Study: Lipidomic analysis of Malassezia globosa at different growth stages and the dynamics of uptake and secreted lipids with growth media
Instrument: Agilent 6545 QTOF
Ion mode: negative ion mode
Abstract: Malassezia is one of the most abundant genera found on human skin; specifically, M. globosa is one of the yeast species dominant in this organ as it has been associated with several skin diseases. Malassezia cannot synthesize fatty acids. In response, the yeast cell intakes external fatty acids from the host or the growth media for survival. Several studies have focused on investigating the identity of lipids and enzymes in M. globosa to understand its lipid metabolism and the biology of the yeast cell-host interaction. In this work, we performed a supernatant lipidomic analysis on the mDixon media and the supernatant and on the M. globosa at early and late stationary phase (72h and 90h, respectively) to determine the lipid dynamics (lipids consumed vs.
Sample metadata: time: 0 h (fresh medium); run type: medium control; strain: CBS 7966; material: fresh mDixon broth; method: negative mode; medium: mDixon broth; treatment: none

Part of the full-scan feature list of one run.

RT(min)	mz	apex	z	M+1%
7.54	914.767	3.5e3	-	-
7.54	468.265	3.5e3	-	-
7.54	398.261	3.2e3	-	-
7.55	281.252	5.0e5	-	-
7.55	399.258	1.1e4	-	-
7.55	415.268	8.7e3	1	22
7.55	693.514	8.1e3	1	41
7.55	327.255	7.0e3	-	-
7.55	675.524	5.4e3	-	-
7.55	457.263	4.1e3	-	-
7.55	719.531	4.0e3	-	-
7.55	451.294	4.0e3	1	36
7.55	457.276	3.5e3	-	-
7.55	929.801	3.1e3	1	67
7.55	130.017	3.0e3	-	-
7.55	585.489	3.0e3	1	41
7.55	745.612	8.0e3	-	-
7.55	395.263	3.7e3	-	-
7.55	411.259	3.3e3	-	-
7.56	469.262	5.9e3	-	-
7.56	750.533	4.7e3	1	45
7.56	451.327	9.4e3	1	35
7.58	239.061	3.0e3	-	-
7.59	1033.988	8.4e4	-	-
7.59	313.079	5.3e3	1	32
7.59	165.041	3.8e3	-	-
7.65	202.019	3.7e3	-	-
7.71	281.250	5.7e4	1	19
7.71	313.080	4.0e3	-	-
7.71	441.267	2.9e3	1	41
7.72	726.533	5.5e3	1	49
7.75	745.612	7.1e3	1	61
7.77	269.250	7.0e3	1	19
7.80	307.265	4.1e3	1	32
7.80	132.868	3.0e3	-	-
7.83	158.012	9.8e3	-	-
7.88	131.014	6.8e3	-	-
7.88	134.865	3.1e3	-	-
7.96	486.313	3.2e3	-	-
7.98	269.249	6.4e3	1	25
8.04	765.569	6.7e3	1	55
8.05	157.015	3.1e3	-	-
8.18	130.017	5.4e3	-	-
8.21	175.003	3.2e3	-	-
8.27	204.018	4.3e3	-	-
8.28	702.534	1.3e4	1	43
8.43	202.019	5.7e3	-	-
8.45	728.549	9.7e3	1	55
8.46	487.310	6.5e3	-	-
8.54	203.016	4.8e3	-	-
8.56	205.014	5.1e3	-	-
8.61	159.009	1.2e4	-	-
8.62	130.996	5.8e3	-	-
8.66	165.041	9.5e3	1	14
8.66	313.079	4.9e3	-	-
8.66	417.324	3.4e3	-	-
8.67	239.060	4.4e3	-	-
8.67	223.029	3.3e3	-	-
8.67	567.538	4.6e3	-	-
8.67	293.179	4.6e3	-	-
8.68	283.266	2.1e5	1	20
8.68	479.359	1.0e4	1	38
8.68	443.283	6.2e3	1	31
8.68	442.286	5.6e3	-	-
8.68	325.185	1.1e4	1	27
8.68	339.201	9.8e3	1	25
8.68	311.170	7.2e3	1	28
8.68	465.343	6.3e3	1	35
8.68	415.270	3.8e3	1	32
8.69	745.612	7.9e3	1	56
8.69	459.329	3.9e3	-	-
8.77	175.004	3.3e3	-	-
8.84	309.281	1.4e4	1	24
8.85	165.041	3.4e3	-	-
8.87	479.358	3.5e3	1	38
9.10	593.480	3.2e3	-	-
9.12	710.539	4.6e3	1	50
9.46	730.564	5.1e3	1	52
9.70	982.990	3.0e3	-	-
9.75	203.016	5.1e3	-	-
9.92	686.539	8.7e3	1	55
10.06	712.555	8.1e3	1	53
10.14	645.512	5.8e3	1	38
10.33	671.528	3.9e3	-	-
10.86	968.006	3.4e3	-	-
10.90	1033.988	8.3e4	1	21
11.18	577.486	3.3e3	-	-
11.34	714.570	3.7e3	1	55
11.84	729.618	8.1e3	1	57
12.01	579.502	1.0e4	1	43
12.01	1033.988	8.2e4	-	-
12.33	579.502	1.3e4	1	40
12.74	629.517	5.1e3	1	44
12.91	655.533	5.0e3	1	45
12.96	233.009	3.0e3	-	-
13.06	1175.780	8.7e3	1	84
13.56	1033.988	8.2e4	-	-
13.79	982.990	3.2e3	-	-
13.87	1027.869	7.5e3	1	62
14.15	559.475	6.8e3	-	-
15.09	174.007	3.4e3	-	-
15.10	130.000	5.4e3	-	-
15.11	205.014	6.4e3	-	-
15.12	325.186	3.8e3	-	-
15.13	175.003	4.9e3	-	-
15.14	187.004	3.0e3	-	-
15.16	202.019	4.6e3	-	-
15.16	561.491	4.6e3	1	44
15.17	130.996	9.8e3	-	-
15.17	131.014	9.2e3	-	-
15.18	157.015	3.8e3	-	-
15.20	158.012	1.1e4	-	-
15.22	204.018	4.5e3	-	-
15.22	159.009	1.5e4	-	-
15.41	232.013	2.9e3	-	-
15.63	130.017	6.7e3	-	-
16.00	1033.988	8.0e4	-	-
16.49	529.465	5.2e3	-	-
16.50	514.326	5.2e3	-	-
16.66	727.502	3.0e3	-	-
16.86	968.006	3.4e3	-	-
16.94	143.901	2.9e3	-	-
17.03	515.323	7.4e3	-	-
17.16	713.624	2.9e3	-	-
17.48	461.311	3.5e3	-	-
17.56	516.324	3.1e3	-	-
18.03	1033.988	8.2e4	-	-
18.12	755.533	4.7e3	1	50
18.12	685.546	4.0e3	-	-
18.29	159.008	9.6e3	-	-
18.35	531.318	3.2e3	-	-
18.43	103.002	3.0e3	-	-
18.47	239.060	3.7e3	1	23
18.62	489.315	4.1e3	1	29
18.77	857.726	3.1e3	-	-
18.91	1011.873	3.3e3	-	-
19.23	239.060	3.1e3	-	-
19.38	461.311	3.5e3	-	-
19.50	783.565	3.9e3	1	48
19.50	713.578	3.3e3	-	-
19.93	239.060	3.0e3	-	-
20.03	1035.992	3.4e3	-	-
20.05	103.002	3.3e3	-	-
20.42	514.326	3.0e3	-	-
20.44	461.311	3.0e3	-	-
20.56	239.060	3.3e3	-	-
20.57	165.041	3.2e3	-	-
20.60	473.313	3.3e3	-	-
20.86	515.323	4.0e3	-	-
21.16	239.060	3.6e3	-	-
21.21	485.317	3.2e3	-	-
21.34	239.060	3.1e3	-	-
21.34	417.324	4.7e3	-	-
21.34	204.997	4.5e3	-	-
21.34	459.316	3.7e3	-	-
21.35	761.600	3.0e3	1	69
21.36	457.300	8.2e3	-	-
21.36	657.395	8.0e3	1	55
21.36	565.380	3.1e3	1	52
21.36	219.049	3.0e3	-	-
21.36	429.268	4.5e3	1	24
21.37	473.313	4.5e3	1	45
21.39	445.318	3.0e3	-	-
21.60	311.170	3.9e3	-	-
21.68	239.060	3.1e3	-	-
21.72	325.185	4.6e3	-	-
21.80	1528.356	3.5e3	1	99
21.84	515.323	3.9e3	-	-
21.89	843.747	3.4e3	-	-
21.96	339.201	3.5e3	-	-
21.96	485.317	3.5e3	-	-
22.04	458.318	3.5e3	-	-
22.04	565.380	4.8e3	1	48
22.05	459.315	6.0e3	-	-
22.05	204.000	3.7e3	-	-
22.05	457.300	1.8e4	1	25
22.05	761.600	6.3e3	1	60
22.05	223.029	5.5e3	-	-
22.05	291.052	3.0e3	-	-
22.05	290.055	3.0e3	-	-
22.06	657.395	2.1e4	1	46
22.06	429.268	1.0e4	1	28
22.06	219.049	4.9e3	-	-
22.06	501.362	3.1e3	1	40
22.07	473.313	6.0e3	-	-
22.07	204.997	5.8e3	-	-
22.07	456.303	5.0e3	-	-
22.07	239.060	3.1e3	-	-
22.09	445.319	3.7e3	-	-
22.10	417.323	5.3e3	-	-
22.54	515.323	4.2e3	-	-
22.66	445.318	3.6e3	-	-
22.67	417.323	5.8e3	-	-
22.68	458.305	6.1e3	-	-
22.68	456.303	5.2e3	-	-
22.68	290.055	3.8e3	-	-
22.68	313.079	3.6e3	-	-
22.69	657.395	2.2e4	1	47
22.69	761.600	8.8e3	1	55
22.69	219.049	7.0e3	-	-
22.69	239.060	5.4e3	-	-
22.69	165.041	5.2e3	1	18
22.69	565.380	4.9e3	1	49
22.69	291.052	3.9e3	-	-
22.69	501.362	3.5e3	-	-
22.69	297.048	3.0e3	1	32
22.70	429.269	1.1e4	-	-
22.70	204.000	3.3e3	-	-
22.70	218.053	3.3e3	-	-
22.70	457.300	1.9e4	-	-
22.70	204.997	5.9e3	-	-
22.71	223.029	5.0e3	1	26
22.71	428.272	3.1e3	-	-
22.72	105.017	3.3e3	-	-
22.76	459.315	5.8e3	-	-
23.11	486.313	2.1e4	-	-
23.12	485.316	3.2e3	-	-
23.15	488.313	1.3e4	-	-
23.16	515.323	3.6e3	-	-
23.16	487.310	4.3e4	-	-
23.24	417.323	5.2e3	-	-
23.25	501.362	4.2e3	-	-
23.25	565.380	4.7e3	1	49
23.25	187.004	3.2e3	-	-
23.25	105.017	2.9e3	-	-
23.26	457.300	1.7e4	1	34
23.26	456.303	4.1e3	-	-
23.26	165.041	3.6e3	-	-
23.26	429.268	1.0e4	1	29
23.27	219.049	1.0e4	1	8
23.27	291.052	7.5e3	1	12
23.27	290.055	5.7e3	-	-
23.27	239.060	3.8e3	-	-
23.28	204.997	6.2e3	1	8
23.28	218.053	4.4e3	-	-
23.28	223.029	4.8e3	-	-
23.29	658.398	8.4e3	-	-
23.29	204.000	3.6e3	-	-
23.30	761.600	9.4e3	1	61
23.31	459.315	7.0e3	1	39
23.31	458.312	3.7e3	-	-
23.32	657.395	1.8e4	-	-
23.32	445.318	3.7e3	-	-
23.43	1750.413	4.2e3	1	99
23.43	1753.411	3.2e3	1	65
23.62	485.316	3.3e3	-	-
23.66	515.323	3.6e3	-	-
23.71	461.311	3.8e3	-	-
23.76	458.316	3.8e3	-	-
23.77	657.395	1.7e4	1	47
23.78	456.303	3.8e3	-	-
23.78	158.012	4.2e3	-	-
23.79	457.300	1.3e4	1	36
23.79	290.055	5.9e3	-	-
23.79	565.380	5.6e3	1	49
23.79	219.049	1.0e4	1	13
23.79	239.060	9.7e3	-	-
23.79	429.269	8.8e3	-	-
23.79	762.603	7.1e3	-	-
23.79	218.053	4.4e3	-	-
23.79	191.001	3.7e3	-	-
23.80	291.051	7.4e3	-	-
23.80	313.079	5.3e3	-	-
23.81	204.997	6.9e3	-	-
23.81	165.041	6.1e3	-	-
23.81	145.049	4.4e3	-	-
23.81	204.000	4.0e3	-	-
23.82	761.600	1.2e4	-	-
23.82	763.602	3.9e3	1	42
23.84	297.048	5.2e3	1	32
23.86	1823.431	8.2e3	1	167
23.86	223.029	6.3e3	-	-
23.86	371.067	2.9e3	-	-
24.01	489.314	4.3e3	1	16
24.03	447.315	2.9e3	-	-
24.04	115.921	4.1e3	-	-
24.14	415.308	3.0e3	-	-
24.17	1897.450	1.5e4	1	172
24.17	290.055	9.8e3	-	-
24.17	371.067	4.7e3	1	41
24.18	218.053	7.6e3	-	-
24.18	429.269	6.4e3	-	-
24.18	305.048	3.5e3	-	-
24.18	204.001	4.4e3	-	-
24.19	291.052	1.2e4	1	10
24.19	191.001	5.5e3	-	-
24.19	304.052	3.3e3	-	-
24.19	219.049	1.4e4	-	-
24.19	1175.779	3.2e3	-	-
24.20	529.465	3.0e3	1	51
24.20	457.300	1.2e4	1	28
24.20	456.303	3.0e3	-	-
24.22	458.311	3.0e3	-	-
24.24	473.313	6.6e3	-	-
24.24	417.323	5.5e3	1	40
24.25	657.395	1.8e4	-	-
24.26	459.315	7.2e3	-	-
24.27	489.315	3.3e3	-	-
24.28	445.318	4.9e3	-	-
24.30	458.316	4.6e3	-	-
24.30	501.362	3.7e3	-	-
24.32	658.398	8.9e3	-	-
24.33	460.317	3.6e3	-	-
24.35	461.312	3.6e3	1	39
24.37	1971.468	9.2e3	1	187
24.40	158.012	3.5e3	-	-
24.41	219.049	1.7e4	-	-
24.41	204.997	9.8e3	-	-
24.41	191.001	5.3e3	1	12
24.41	318.104	3.4e3	-	-
24.42	218.053	8.9e3	-	-
24.42	305.048	5.2e3	1	19
24.43	1175.779	3.2e3	-	-
24.43	529.464	3.4e3	-	-
24.45	566.383	3.5e3	-	-
24.47	239.060	1.2e4	-	-
24.47	762.602	6.6e3	-	-
24.51	132.923	3.0e3	-	-
24.52	460.317	3.0e3	-	-
24.52	487.310	2.3e4	1	32
24.52	501.363	3.0e3	-	-
24.54	565.380	6.5e3	-	-
24.54	729.618	4.9e3	-	-
24.55	451.293	9.8e3	-	-
24.55	763.602	3.6e3	-	-
24.56	290.055	1.1e4	-	-
24.56	318.104	3.1e3	-	-
24.57	145.049	6.4e3	-	-
24.57	289.059	3.4e3	-	-
24.57	144.052	3.4e3	-	-
24.57	217.052	3.1e3	-	-
24.57	205.014	3.0e3	-	-
24.58	304.051	4.0e3	-	-
24.58	319.100	3.7e3	-	-
24.59	371.067	5.9e3	-	-
24.60	761.600	1.0e4	-	-
24.60	313.079	8.2e3	-	-
24.60	223.029	1.3e4	1	27
24.60	165.041	1.1e4	-	-
24.60	297.048	8.8e3	1	31
24.60	240.061	3.3e3	-	-
24.62	453.290	4.6e3	-	-
24.63	293.179	4.6e3	-	-
24.64	486.313	7.1e3	-	-
24.69	291.051	1.5e4	-	-
24.69	115.002	3.5e3	-	-
24.69	103.002	3.2e3	-	-
24.70	130.017	3.8e3	-	-
24.71	745.612	7.0e3	-	-
24.72	452.296	3.7e3	-	-
24.74	487.310	9.3e3	1	31
24.77	104.997	3.4e3	-	-
24.78	191.001	5.3e3	-	-
24.78	105.017	3.9e3	-	-
24.79	144.052	3.9e3	-	-
24.83	746.616	3.7e3	-	-
24.85	131.014	5.5e3	-	-
24.85	277.055	3.5e3	-	-
24.91	130.996	1.4e4	-	-
25.19	130.000	7.5e3	-	-
25.30	205.053	1.1e4	-	-
25.30	204.056	3.9e3	-	-
25.55	1034.990	2.6e4	-	-
25.88	1033.988	1.3e5	-	-
25.88	1035.992	5.0e3	-	-
26.36	104.997	3.0e3	-	-
26.57	119.036	4.0e3	-	-
26.63	248.960	3.1e3	-	-
26.66	112.986	1.3e4	-	-
26.80	445.319	3.4e3	-	-
26.83	459.315	4.2e3	-	-
26.83	293.178	3.5e3	-	-
26.89	473.313	4.3e3	1	43
26.91	325.185	3.4e3	-	-
26.92	132.923	5.7e3	-	-
26.93	339.201	2.9e3	-	-
26.95	755.625	3.1e3	1	57
26.98	486.313	3.3e4	-	-
26.99	488.313	2.1e4	-	-
26.99	311.170	2.9e3	-	-
27.01	487.311	7.2e4	-	-
27.01	489.314	6.2e3	-	-
27.04	417.323	3.6e3	-	-
27.05	485.317	4.9e3	-	-
27.12	461.311	1.0e4	1	33
27.12	515.323	7.6e3	1	39
27.12	115.920	5.9e3	-	-
27.12	460.314	5.9e3	-	-
27.12	514.326	5.0e3	-	-
27.13	531.318	3.1e3	1	49
27.19	131.014	5.8e3	-	-
27.20	104.997	6.3e3	-	-
27.21	130.017	4.4e3	-	-
27.27	159.009	8.8e3	-	-
27.30	205.014	4.2e3	-	-
27.32	149.004	3.2e3	-	-
27.34	158.012	7.6e3	-	-
27.37	204.017	3.4e3	-	-
27.42	203.017	3.3e3	-	-
27.69	133.009	5.3e3	-	-
27.77	132.013	4.2e3	-	-
28.09	123.902	5.4e3	-	-
28.37	135.005	3.8e3	-	-
28.41	134.009	3.6e3	-	-
28.43	1033.988	7.3e4	-	-
28.79	967.003	2.0e4	-	-
29.24	170.833	3.1e3	-	-
29.39	966.001	1.0e5	-	-
30.63	1033.988	8.9e4	-	-
